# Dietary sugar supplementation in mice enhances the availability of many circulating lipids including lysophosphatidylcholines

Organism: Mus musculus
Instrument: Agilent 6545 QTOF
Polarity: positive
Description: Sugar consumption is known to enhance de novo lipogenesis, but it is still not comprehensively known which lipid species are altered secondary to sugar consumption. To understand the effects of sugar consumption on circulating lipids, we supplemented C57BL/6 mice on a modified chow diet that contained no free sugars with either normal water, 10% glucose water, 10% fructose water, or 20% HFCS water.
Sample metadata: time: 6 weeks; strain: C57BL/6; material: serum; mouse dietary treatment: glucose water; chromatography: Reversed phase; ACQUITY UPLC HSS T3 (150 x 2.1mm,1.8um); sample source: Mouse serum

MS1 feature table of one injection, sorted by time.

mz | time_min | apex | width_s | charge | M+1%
772.7 | 21.89 | 5.3e2 | 5 | 1 | 78
674.6 | 21.89 | 3.5e2 | 2 | - | -
669.5 | 21.90 | 6.9e2 | 11 | - | -
652.7 | 21.90 | 4.0e2 | 4 | - | -
783.6 | 21.91 | 8.2e2 | 7 | - | -
647.5 | 21.93 | 3.6e2 | 4 | - | -
792.6 | 21.93 | 2.9e2 | 5 | - | -
283.3 | 21.94 | 8.1e2 | 14 | - | -
686.6 | 21.98 | 3.4e2 | 4 | - | -
672.6 | 22.00 | 6.6e2 | 4 | - | -
778.7 | 22.03 | 2.7e2 | 6 | - | -
727.5 | 22.04 | 9.2e2 | 9 | - | -
936.3 | 22.04 | 7.4e2 | 5 | 1 | 66
1401.2 | 22.04 | 3.4e2 | 3 | - | -
501.4 | 22.04 | 2.8e2 | 8 | - | -
671.6 | 22.05 | 1.8e3 | 9 | 1 | 46
776.7 | 22.05 | 1.2e3 | 9 | 1 | 73
933.3 | 22.06 | 1.7e3 | 5 | 1 | 90
284.3 | 22.06 | 3.1e2 | 6 | - | -
303.2 | 22.07 | 4.6e2 | 6 | - | -
728.5 | 22.08 | 5.0e2 | 9 | - | -
725.5 | 22.08 | 4.8e2 | 4 | - | -
790.7 | 22.08 | 4.8e2 | 9 | - | -
383.3 | 22.10 | 1.4e3 | 5 | 1 | 32
946.7 | 22.10 | 3.7e2 | 4 | - | -
941.7 | 22.11 | 3.9e2 | 11 | - | -
367.3 | 22.12 | 8.3e2 | 17 | - | -
733.6 | 22.13 | 1.2e3 | 7 | - | -
812.7 | 22.14 | 8.0e2 | 5 | 1 | 72
995.7 | 22.14 | 4.4e2 | 4 | - | -
368.3 | 22.14 | 3.9e2 | 7 | - | -
216.9 | 22.15 | 3.9e2 | 5 | - | -
990.8 | 22.18 | 5.2e2 | 5 | - | -
697.6 | 22.18 | 4.6e2 | 6 | - | -
284.3 | 22.18 | 3.0e2 | 4 | - | -
702.6 | 22.19 | 5.1e2 | 7 | 1 | 68
752.7 | 22.19 | 4.5e2 | 3 | - | -
780.7 | 22.20 | 7.5e2 | 7 | 1 | 58
633.6 | 22.21 | 8.3e2 | 4 | 1 | 38
685.6 | 22.21 | 7.5e2 | 2 | 1 | 46
696.6 | 22.21 | 7.2e2 | 6 | - | -
945.7 | 22.21 | 5.1e2 | 12 | - | -
738.7 | 22.21 | 4.2e2 | 4 | - | -
788.7 | 22.21 | 3.7e2 | 2 | - | -
701.5 | 22.22 | 1.3e3 | 6 | - | -
724.7 | 22.22 | 8.1e2 | 5 | 1 | 46
619.6 | 22.22 | 3.7e2 | 6 | - | -
515.4 | 22.22 | 3.5e2 | 12 | - | -
637.6 | 22.23 | 6.6e2 | 8 | 1 | 47
940.7 | 22.23 | 5.2e2 | 12 | - | -
752.7 | 22.24 | 6.7e2 | 5 | - | -
647.6 | 22.24 | 4.0e2 | 6 | - | -
660.6 | 22.25 | 6.8e2 | 9 | - | -
753.7 | 22.25 | 5.3e2 | 7 | - | -
744.5 | 22.27 | 2.7e2 | 3 | - | -
659.6 | 22.27 | 1.5e3 | 8 | - | -
788.5 | 22.27 | 2.9e2 | 3 | - | -
822.7 | 22.28 | 3.9e2 | 5 | - | -
973.7 | 22.28 | 3.4e2 | 5 | - | -
757.6 | 22.29 | 1.4e3 | 5 | 1 | 53
892.5 | 22.29 | 4.8e2 | 34 | - | -
1036.8 | 22.29 | 4.2e2 | 6 | - | -
689.6 | 22.29 | 3.9e2 | 11 | - | -
853.7 | 22.30 | 5.2e2 | 7 | - | -
623.5 | 22.30 | 3.7e2 | 3 | - | -
936.6 | 22.30 | 3.5e2 | 15 | - | -
971.7 | 22.31 | 1.2e3 | 11 | 1 | 77
884.7 | 22.31 | 5.6e2 | 5 | - | -
773.6 | 22.31 | 2.8e2 | 5 | - | -
216.9 | 22.32 | 4.0e2 | 5 | - | -
987.7 | 22.32 | 3.4e2 | 4 | - | -
776.7 | 22.32 | 1.4e3 | 3 | 1 | 23
839.7 | 22.32 | 1.2e3 | 5 | 1 | 73
833.6 | 22.32 | 8.7e2 | 7 | 1 | 72
734.6 | 22.32 | 4.1e2 | 6 | - | -
896.7 | 22.32 | 3.1e2 | 2 | - | -
1037.8 | 22.32 | 3.0e2 | 6 | - | -
795.6 | 22.33 | 1.5e3 | 5 | 1 | 62
283.3 | 22.33 | 7.7e2 | 13 | - | -
197.1 | 22.33 | 4.8e2 | 6 | - | -
799.7 | 22.33 | 4.4e2 | 4 | - | -
1016.8 | 22.34 | 6.4e2 | 5 | 1 | 80
1021.7 | 22.34 | 4.3e2 | 5 | 1 | 85
319.2 | 22.35 | 9.9e2 | 5 | - | -
731.6 | 22.36 | 6.1e2 | 7 | - | -
854.7 | 22.36 | 4.3e2 | 5 | - | -
836.6 | 22.37 | 2.7e2 | 10 | - | -
745.6 | 22.37 | 3.7e2 | 4 | - | -
732.6 | 22.38 | 3.1e2 | 5 | - | -
725.5 | 22.39 | 3.8e2 | 5 | - | -
987.7 | 22.40 | 3.1e2 | 4 | - | -
283.3 | 22.42 | 1.0e3 | 10 | - | -
916.7 | 22.42 | 8.4e2 | 11 | 1 | 75
921.7 | 22.42 | 8.0e2 | 7 | 1 | 71
890.7 | 22.42 | 4.1e2 | 5 | - | -
663.6 | 22.46 | 1.1e3 | 2 | - | -
752.7 | 22.47 | 1.0e3 | 3 | - | -
757.6 | 22.47 | 4.1e2 | 2 | - | -
713.6 | 22.47 | 3.0e2 | 6 | - | -
1013.7 | 22.47 | 6.6e2 | 7 | - | -
766.7 | 22.48 | 6.7e2 | 3 | - | -
296.2 | 22.48 | 3.0e2 | 3 | - | -
752.7 | 22.49 | 1.7e3 | 2 | 1 | 22
663.6 | 22.49 | 1.6e3 | 2 | - | -
1062.9 | 22.49 | 5.2e2 | 6 | 1 | 81
788.7 | 22.50 | 1.2e3 | 3 | - | -
1007.3 | 22.50 | 8.3e2 | 6 | - | -
980.3 | 22.51 | 1.7e3 | 4 | 1 | 84
982.3 | 22.51 | 1.5e3 | 4 | 1 | 60
716.4 | 22.51 | 3.6e2 | 37 | - | -
790.7 | 22.51 | 3.2e2 | 10 | - | -
295.2 | 22.52 | 1.7e3 | 5 | - | -
664.6 | 22.52 | 1.1e3 | 7 | 1 | 28
277.2 | 22.52 | 8.7e2 | 6 | - | -
735.6 | 22.52 | 3.6e2 | 3 | - | -
788.7 | 22.52 | 1.6e3 | 3 | - | -
710.6 | 22.52 | 1.2e3 | 5 | 1 | 33
1009.3 | 22.52 | 9.7e2 | 4 | 1 | 41
1008.3 | 22.52 | 7.5e2 | 6 | - | -
319.2 | 22.53 | 6.3e2 | 6 | - | -
1013.8 | 22.53 | 6.1e2 | 8 | - | -
707.6 | 22.53 | 5.6e2 | 8 | 1 | 65
701.5 | 22.53 | 2.9e2 | 5 | - | -
721.6 | 22.54 | 4.7e2 | 8 | - | -
515.4 | 22.54 | 3.2e2 | 3 | - | -
736.7 | 22.55 | 3.0e2 | 2 | - | -
1012.8 | 22.56 | 8.8e2 | 10 | - | -
501.4 | 22.56 | 5.1e2 | 22 | - | -
284.3 | 22.56 | 4.2e2 | 12 | - | -
1026.8 | 22.56 | 3.6e2 | 6 | - | -
1014.8 | 22.56 | 3.5e2 | 9 | - | -
283.3 | 22.59 | 8.0e2 | 6 | - | -
963.7 | 22.59 | 7.1e2 | 8 | 1 | 71
892.7 | 22.61 | 1.2e3 | 5 | - | -
663.6 | 22.61 | 4.0e2 | 2 | - | -
898.7 | 22.62 | 6.0e2 | 10 | - | -
936.6 | 22.62 | 4.1e2 | 13 | - | -
962.8 | 22.63 | 4.7e2 | 16 | 1 | 57
866.7 | 22.64 | 5.9e2 | 12 | 1 | 72
776.7 | 22.65 | 3.5e2 | 3 | - | -
897.7 | 22.66 | 9.0e2 | 16 | - | -
871.7 | 22.66 | 5.3e2 | 6 | 1 | 72
689.6 | 22.66 | 4.9e2 | 17 | - | -
440.4 | 22.68 | 4.0e2 | 9 | - | -
383.3 | 22.69 | 1.1e3 | 5 | 1 | 28
283.3 | 22.70 | 7.7e2 | 5 | - | -
284.3 | 22.70 | 3.7e2 | 4 | - | -
1039.9 | 22.71 | 1.7e3 | 5 | - | -
515.4 | 22.71 | 4.2e2 | 7 | - | -
792.6 | 22.71 | 4.1e2 | 12 | - | -
994.8 | 22.71 | 3.7e2 | 6 | - | -
963.8 | 22.71 | 3.0e2 | 5 | - | -
989.7 | 22.71 | 1.2e3 | 7 | 1 | 82
1052.9 | 22.71 | 7.9e2 | 6 | 1 | 85
1009.8 | 22.71 | 3.6e2 | 4 | - | -
892.7 | 22.72 | 1.3e3 | 11 | 1 | 70
776.7 | 22.72 | 6.9e2 | 7 | 1 | 70
1040.9 | 22.73 | 8.1e2 | 5 | - | -
752.7 | 22.74 | 7.6e2 | 4 | - | -
898.7 | 22.74 | 4.6e2 | 7 | - | -
790.7 | 22.74 | 3.7e2 | 4 | - | -
988.8 | 22.75 | 1.4e3 | 8 | 1 | 76
733.6 | 22.75 | 4.8e2 | 4 | - | -
487.4 | 22.75 | 3.0e2 | 8 | - | -
1003.9 | 22.76 | 3.9e2 | 6 | - | -
764.7 | 22.76 | 3.0e2 | 4 | - | -
766.7 | 22.76 | 9.7e2 | 2 | - | -
940.7 | 22.76 | 4.0e2 | 5 | - | -
920.8 | 22.78 | 1.1e3 | 8 | - | -
1002.8 | 22.78 | 5.3e2 | 9 | - | -
847.7 | 22.78 | 3.1e2 | 5 | - | -
939.7 | 22.79 | 6.7e2 | 8 | - | -
766.7 | 22.80 | 9.5e2 | 4 | 1 | 70
687.6 | 22.80 | 5.5e2 | 6 | 1 | 59
687.6 | 22.80 | 4.5e2 | 7 | - | -
730.6 | 22.81 | 6.6e2 | 12 | 1 | 62
901.6 | 22.83 | 2.9e2 | 2 | - | -
722.5 | 22.83 | 2.6e2 | 5 | - | -
800.7 | 22.84 | 6.6e2 | 12 | 1 | 77
843.7 | 22.84 | 3.1e2 | 7 | - | -
735.6 | 22.85 | 6.8e2 | 11 | 1 | 67
1054.3 | 22.86 | 1.6e3 | 5 | 1 | 92
1082.3 | 22.86 | 9.7e2 | 5 | 1 | 95
1078.9 | 22.86 | 8.5e2 | 4 | 1 | 80
1015.7 | 22.86 | 7.7e2 | 5 | 1 | 81
1052.9 | 22.86 | 3.7e2 | 3 | - | -
1081.3 | 22.87 | 8.9e2 | 5 | - | -
484.4 | 22.88 | 5.4e2 | 153 | - | -
951.7 | 22.89 | 1.0e3 | 7 | 1 | 27
997.8 | 22.89 | 7.4e2 | 5 | - | -
989.8 | 22.89 | 4.7e2 | 5 | - | -
976.7 | 22.89 | 3.2e2 | 3 | - | -
1028.9 | 22.90 | 1.4e3 | 5 | 1 | 67
965.7 | 22.90 | 9.9e2 | 8 | 1 | 64
1021.8 | 22.90 | 6.5e2 | 5 | 1 | 62
1040.9 | 22.90 | 3.7e2 | 2 | - | -
487.4 | 22.90 | 5.1e2 | 3 | - | -
952.7 | 22.90 | 3.5e2 | 7 | - | -
842.7 | 22.91 | 5.1e2 | 16 | - | -
748.5 | 22.91 | 4.6e2 | 98 | - | -
